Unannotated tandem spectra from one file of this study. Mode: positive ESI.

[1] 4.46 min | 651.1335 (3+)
136.076  999;
359.025  940;
136.062  746;
184.073  535;
187.143  524;
201.122  420;
226.156  416;
213.089  403;
186.125  400;
169.134  371

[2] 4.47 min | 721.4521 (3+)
173.128  999;
197.129  646;
240.135  613;
186.125  605;
235.119  572;
169.135  499;
186.088  493;
231.125  397;
171.111  393;
166.060  390

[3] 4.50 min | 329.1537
98.984  999;
93.070  60;
174.992  33;
133.101  31

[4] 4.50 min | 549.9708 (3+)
136.062  999;
129.102  223;
378.896  216;
120.080  72;
316.938  57;
301.044  51;
451.989  47;
184.073  45;
549.974  45;
531.959  39

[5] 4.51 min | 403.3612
85.029  999;
403.359  122;
112.051  46

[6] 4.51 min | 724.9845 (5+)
444.230  999;
373.190  984;
274.124  899;
426.213  714;
1039.533  702;
873.444  668;
302.158  639;
273.118  637;
458.232  616;
299.064  578

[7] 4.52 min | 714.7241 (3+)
187.143  999;
240.135  819;
260.108  761;
186.125  652;
195.112  629;
301.033  589;
169.097  588;
215.140  497;
226.119  494;
213.089  473

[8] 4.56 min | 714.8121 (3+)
187.143  999;
240.135  945;
260.109  856;
186.125  683;
169.097  641;
251.150  620;
195.112  566;
155.081  557;
149.073  548;
301.027  515

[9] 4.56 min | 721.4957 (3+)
173.128  999;
235.119  572;
231.125  554;
197.127  552;
186.125  494;
186.087  450;
201.122  443;
240.135  435;
169.134  420;
285.134  386

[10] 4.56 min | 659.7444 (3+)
136.062  999;
378.896  855;
136.076  481;
187.144  401;
260.107  334;
186.122  253;
215.140  215;
195.112  185;
240.135  179;
141.101  169

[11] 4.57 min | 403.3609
85.029  999;
403.359  111;
112.051  38;
341.265  31

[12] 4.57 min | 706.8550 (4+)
195.112  999;
274.124  775;
444.230  772;
260.144  743;
373.190  695;
285.134  651;
240.135  554;
242.185  445;
426.212  429;
396.163  388

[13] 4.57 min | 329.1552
98.984  999;
174.992  37

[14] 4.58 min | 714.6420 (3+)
187.143  999;
240.135  683;
260.108  586;
186.122  568;
197.128  508;
215.140  445;
251.150  434;
169.097  408;
226.119  398;
195.112  382

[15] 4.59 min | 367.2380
176.143  999;
244.156  656;
190.085  185;
344.978  74;
229.135  70;
177.146  50;
245.163  48;
308.202  42;
233.996  42;
105.070  33

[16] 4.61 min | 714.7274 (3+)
187.144  999;
260.107  804;
240.135  541;
226.119  540;
195.112  520;
186.125  488;
155.081  481;
149.075  467;
251.150  465;
215.140  454

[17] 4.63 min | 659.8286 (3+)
136.062  999;
136.076  708;
187.143  579;
260.107  467;
186.125  461;
169.097  435;
141.101  393;
378.896  373;
197.128  334;
143.118  305

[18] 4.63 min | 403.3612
85.029  999;
403.360  102;
112.051  37

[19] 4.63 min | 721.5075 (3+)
173.128  999;
186.125  628;
169.135  610;
231.125  604;
197.129  596;
195.088  559;
186.087  540;
235.118  526;
240.135  509;
169.097  507

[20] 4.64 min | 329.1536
98.984  999;
174.991  39

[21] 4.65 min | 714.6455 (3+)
260.108  999;
187.143  956;
186.125  903;
240.135  784;
215.140  781;
169.097  639;
197.128  582;
209.092  550;
149.075  516;
195.112  506

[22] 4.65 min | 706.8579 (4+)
195.112  999;
444.230  962;
285.134  897;
373.190  837;
426.213  718;
260.144  700;
201.122  639;
240.135  632;
213.085  527;
274.124  485

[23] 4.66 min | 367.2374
176.143  999;
244.155  685;
190.086  201;
344.976  188;
229.131  61;
177.146  59;
245.158  52;
136.062  49;
84.082  46;
247.048  45

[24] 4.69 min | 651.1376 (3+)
359.024  999;
136.076  654;
184.073  493;
136.062  449;
187.143  409;
240.135  315;
260.108  289;
149.044  284;
285.010  271;
301.027  257

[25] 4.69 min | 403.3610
85.029  999;
403.361  140;
112.051  38;
341.273  30

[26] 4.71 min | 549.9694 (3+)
136.062  999;
378.896  197;
129.102  153;
549.974  64;
451.989  54;
120.080  53;
184.073  52;
318.897  47;
316.938  45;
531.959  44

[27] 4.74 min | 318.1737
318.171  999;
81.070  558;
254.159  558;
256.264  509;
56.050  488;
95.086  478;
145.064  440;
272.166  433;
300.289  414;
215.096  409

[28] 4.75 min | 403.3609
85.029  999;
403.361  129;
147.121  31

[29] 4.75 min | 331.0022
98.984  999;
176.989  30

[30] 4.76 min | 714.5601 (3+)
187.143  999;
215.140  783;
260.108  743;
240.135  675;
213.085  573;
197.128  559;
155.081  545;
301.044  540;
186.122  519;
251.150  515

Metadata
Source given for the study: Rattus norvegicus
Instrument: Thermo Q Exactive HF-X Orbitrap
Method: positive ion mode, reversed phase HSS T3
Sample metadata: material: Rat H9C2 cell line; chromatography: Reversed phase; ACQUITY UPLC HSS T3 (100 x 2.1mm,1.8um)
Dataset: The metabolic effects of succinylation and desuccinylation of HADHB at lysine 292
